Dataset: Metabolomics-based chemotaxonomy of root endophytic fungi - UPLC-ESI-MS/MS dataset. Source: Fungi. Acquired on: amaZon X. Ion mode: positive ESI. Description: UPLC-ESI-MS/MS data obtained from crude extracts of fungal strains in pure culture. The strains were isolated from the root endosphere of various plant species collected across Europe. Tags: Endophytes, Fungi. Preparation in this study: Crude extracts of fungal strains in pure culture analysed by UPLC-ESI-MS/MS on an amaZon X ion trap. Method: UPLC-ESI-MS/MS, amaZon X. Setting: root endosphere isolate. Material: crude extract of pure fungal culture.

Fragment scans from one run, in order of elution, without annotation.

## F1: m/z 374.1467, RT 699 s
**top, above 50% of base peak** 356.1715
**high, 15-50%** 175.1445 344.1931 346.1659 357.1981
**mid, 4-15%** 144.0531 170.1129 177.0763 184.1074 200.1124 205.1163 213.1194 249.1283 326.1826 328.1719 345.1489 347.1971 354.1893
**low, below 4%** 166.0981 212.0768 231.1185 251.1575

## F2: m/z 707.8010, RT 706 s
**top, above 50% of base peak** 689.3887
**high, 15-50%** 245.0407 427.1535 495.2672 593.2823 675.2679 690.3763 691.3525
**mid, 4-15%** 243.0115 332.1226 334.1379 335.1154 430.0917 437.2368 496.2610 507.2741 542.1865 575.2833 594.3609 645.4097 676.2799 688.3882

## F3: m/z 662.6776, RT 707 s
**top, above 50% of base peak** 336.1413 526.3118 549.2992 551.2858 643.3035 644.2644 645.3547
**high, 15-50%** 218.1284 332.1176 333.1201 337.1402 449.2459 495.2933 538.7271 543.3490 550.2932 552.2812 607.2819 621.8046 622.3025 627.2529 642.4063

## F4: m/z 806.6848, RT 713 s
**top, above 50% of base peak** 384.1544 645.2400
**high, 15-50%** 385.1801 545.1951 646.2568
**mid, 4-15%** 266.0980 267.0990 284.1454 546.2145 647.2616
**low, below 4%** 386.2589 402.2498 547.2366

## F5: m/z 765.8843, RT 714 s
**top, above 50% of base peak** 703.4401
**high, 15-50%** 704.4271
**mid, 4-15%** 691.4051 692.3678 705.4598
**low, below 4%** 495.3734 747.3638

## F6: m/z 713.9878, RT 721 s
**top, above 50% of base peak** 695.5228
**high, 15-50%** 379.2589 696.4940
**mid, 4-15%** 251.1436 293.1574 337.2321 423.2878 451.3586 697.5121
**low, below 4%** 338.2035 380.3291 419.3536 424.3883 452.2572 677.4725

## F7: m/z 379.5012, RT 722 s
**top, above 50% of base peak** 253.1479 295.1674 309.2174
**high, 15-50%** 145.0934 159.1374 185.0987 199.1071 213.1246 239.1104 254.1872 255.1895 283.2481 296.1959 323.2169
**mid, 4-15%** 147.1642 171.1211 187.0615 201.1203 267.2002 271.1914 281.1771 310.1930

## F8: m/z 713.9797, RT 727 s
**top, above 50% of base peak** 695.5033
**high, 15-50%** 696.5173
**mid, 4-15%** 251.1231 293.1346 337.2571 379.2420 423.2314 451.3406 697.5209
**low, below 4%** 338.1635 380.2320 452.4062 677.4731

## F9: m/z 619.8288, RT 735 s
**top, above 50% of base peak** 601.2650
**high, 15-50%** 601.4621 602.1752
**mid, 4-15%** 285.2231 533.3605 583.3833 602.4324 603.2821
**low, below 4%** 189.1774 203.1877 231.2471 271.2321 303.2614 311.2527 329.2103 331.3216 343.1445 451.3733 481.3654 515.5626 584.4650 602.5683

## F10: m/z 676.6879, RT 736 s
**top, above 50% of base peak** 350.1486 563.2440
**high, 15-50%** 336.1600 463.2964 564.2642
**mid, 4-15%** 218.1002 232.0058 337.1710 351.1464 364.1558 368.1805 449.1901 450.1853 469.2293 554.2847 565.2196 577.3750 631.3004 633.3302 657.3092 658.3764 659.4154

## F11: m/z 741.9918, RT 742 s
**top, above 50% of base peak** 723.5957
**high, 15-50%** 337.2107 724.4850
**mid, 4-15%** 251.1238 275.2092 379.2162 419.2971 423.0867 423.3612 424.3343 438.3429 451.3301 452.3076 707.4901 724.6376 725.6153
**low, below 4%** 293.1461 409.3983 503.2554 504.2766 712.6117 722.7410

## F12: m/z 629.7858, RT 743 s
**top, above 50% of base peak** 611.4578 612.4971
**high, 15-50%** 217.1179 231.2125 297.1952 326.3222 353.2270 365.3739 533.3836 543.4052
**mid, 4-15%** 229.1402 272.2719 301.2747 337.2170 383.3654 461.1782 481.3388 489.3263 503.4042 519.3558 548.2638 551.4976

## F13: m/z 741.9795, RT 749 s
**top, above 50% of base peak** 723.5672
**high, 15-50%** 337.1776 724.6103
**mid, 4-15%** 251.1099 379.2382 410.0688 411.0931 419.2867 423.3033 437.2311 451.3614 452.2519 721.4923 722.4348 725.5413 730.6168 739.5710
**low, below 4%** 338.3661 380.1163 669.3906 705.4880 722.1774

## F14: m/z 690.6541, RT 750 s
**top, above 50% of base peak** 350.1573 577.2712
**high, 15-50%** 364.1857 463.2268 578.2482
**mid, 4-15%** 218.1250 232.1315 351.1924 365.2142 368.1734 410.1611 477.2825 579.3275
**low, below 4%** 233.0999 236.1129 352.2394 366.1283 382.1530 464.2407 478.2681 590.4097 646.3929

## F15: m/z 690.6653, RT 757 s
**top, above 50% of base peak** 350.1719 577.2614
**high, 15-50%** 351.1544 364.1947 463.2478 578.2686
**mid, 4-15%** 218.0800 232.0982 336.0847 365.2223 368.2004 382.2474 411.1157 464.2214 477.2673 528.2277 579.2975 687.3500 688.3057
**low, below 4%** 210.1192 410.1533 481.2368

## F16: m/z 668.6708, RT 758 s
**top, above 50% of base peak** 210.1346 540.2679 649.4141 650.6423 651.2222
**high, 15-50%** 196.0939 214.1203 228.1342 337.1417 441.2193 442.2590 455.2605 555.3191 556.2516 607.2465 633.2922 640.3799 651.5569
**mid, 4-15%** 631.3073 641.3042 648.3340 652.2339

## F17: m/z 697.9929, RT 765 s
**top, above 50% of base peak** 679.5411
**high, 15-50%** 680.5657
**mid, 4-15%** 363.1640 363.4005 364.4465 407.2756 419.3654 433.3263 435.3233 503.2827 594.2407 614.2238 617.5843 635.2421 661.5078 663.3045 681.5464 682.1169 687.7639
**low, below 4%** 196.0048 488.0844 610.9441

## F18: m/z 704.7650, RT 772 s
**top, above 50% of base peak** 364.1884 591.3079
**high, 15-50%** 365.1620 477.2727 592.2892
**mid, 4-15%** 232.0928 250.1760 382.1495 478.2478 593.3059
**low, below 4%** 350.2014 366.2391 495.2516

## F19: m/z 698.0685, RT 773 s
**top, above 50% of base peak** 553.1975 679.4722 682.3934
**high, 15-50%** 524.1606 544.1985 553.6870 554.2582 582.7091 583.3089 678.4194 683.3678 688.3503 688.8113
**mid, 4-15%** 366.2346 457.1786 596.7264 636.2935 661.4472 668.4274 675.2966 680.3875 686.8302

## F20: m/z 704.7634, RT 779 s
**top, above 50% of base peak** 364.1398 591.3049
**high, 15-50%** 365.1679 477.2647 592.3135
**mid, 4-15%** 232.1531 250.0674 382.1717 478.2345 495.2391 539.1705 613.4930 614.5646
**low, below 4%** 210.1100 366.2298 423.0685 593.2347 613.6537 615.4758 666.1140 684.9469 686.3399

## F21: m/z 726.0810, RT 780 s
**top, above 50% of base peak** 707.5733
**high, 15-50%** 708.5491
**mid, 4-15%** 321.2585 435.3457 682.3035 706.4612 709.4660
**low, below 4%** 239.2844 249.1060 363.2543 407.1934 441.4594 705.3520 709.7003 723.5801

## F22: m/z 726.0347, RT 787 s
**top, above 50% of base peak** 707.5705
**high, 15-50%** 705.5663 708.5757 719.4209
**mid, 4-15%** 321.2999 363.2759 407.2347 435.3169 682.3547 687.3652 689.4968 693.7879 706.5078 709.4719 712.2899 717.5347 718.4188 720.4219 721.4298 723.4616
**low, below 4%** 611.3955 692.3136

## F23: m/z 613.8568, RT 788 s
**top, above 50% of base peak** 593.3375 594.2559 595.3329
**high, 15-50%** 217.1816 257.1326 283.2200 299.2812 310.1788 393.2904 396.1782 407.3625 421.2742 463.4115 503.4521 517.4419 531.3502 557.5343 571.9017 575.2656 577.3660 596.2745 597.4014

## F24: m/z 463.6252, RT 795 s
**top, above 50% of base peak** 355.1766
**high, 15-50%** 356.1616 445.3161
**mid, 4-15%** 446.3086 447.2744
**low, below 4%** 254.1781 357.1751 377.2212 393.1411 417.1835 421.2432 427.3871 444.9434

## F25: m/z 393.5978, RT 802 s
**top, above 50% of base peak** 173.0843 365.2651
**high, 15-50%** 155.0746 159.0453 213.0424 249.0783 251.1516 267.1445 268.0835 366.2416 375.2559
**mid, 4-15%** 169.1754 171.1527 180.9755 195.0502 214.1165 238.9724 250.1274 291.1589 323.1843 363.2964 376.2213

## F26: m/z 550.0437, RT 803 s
**top, above 50% of base peak** 396.1855
**high, 15-50%** 294.2686 397.1676
**mid, 4-15%** 295.2686
**low, below 4%** 292.2888 300.1839 348.9905 393.1691 530.3980 531.2504 533.1464

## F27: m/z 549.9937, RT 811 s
**top, above 50% of base peak** 294.2779 396.1371
**high, 15-50%** 292.2639 393.1808 397.1847 533.2338 534.2159
**mid, 4-15%** 210.1006 211.0703 264.1588 269.1618 293.2437 295.1565 343.1655 405.1235 443.3263 505.3547 507.3274 530.3960 531.3122 532.2294 540.7632

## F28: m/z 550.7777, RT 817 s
**top, above 50% of base peak** 294.2859
**high, 15-50%** 295.2744 300.2787
**mid, 4-15%** 282.3321 532.5031
**low, below 4%** 301.3445 370.2218 370.7915 533.4806

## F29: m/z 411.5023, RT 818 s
**top, above 50% of base peak** 269.1397 285.1248 353.2436
**high, 15-50%** 149.1108 161.0804 173.0992 189.1701 191.0317 199.1531 205.1601 225.1604 227.1619 241.1372 251.1330 267.1369 287.1462 341.2394 393.3105 394.2660
**mid, 4-15%** 145.0762 213.0712 231.0705

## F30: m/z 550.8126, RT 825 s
**top, above 50% of base peak** 294.2943
**high, 15-50%** 295.2473 300.2778
**mid, 4-15%** 282.3350 283.2150 296.2470 393.1832 396.1745 507.3433 532.2913 532.5143 533.1940
**low, below 4%** 177.0186 301.2802 313.2649 425.2938 467.2234 505.0811 513.2776 531.2823 534.2683
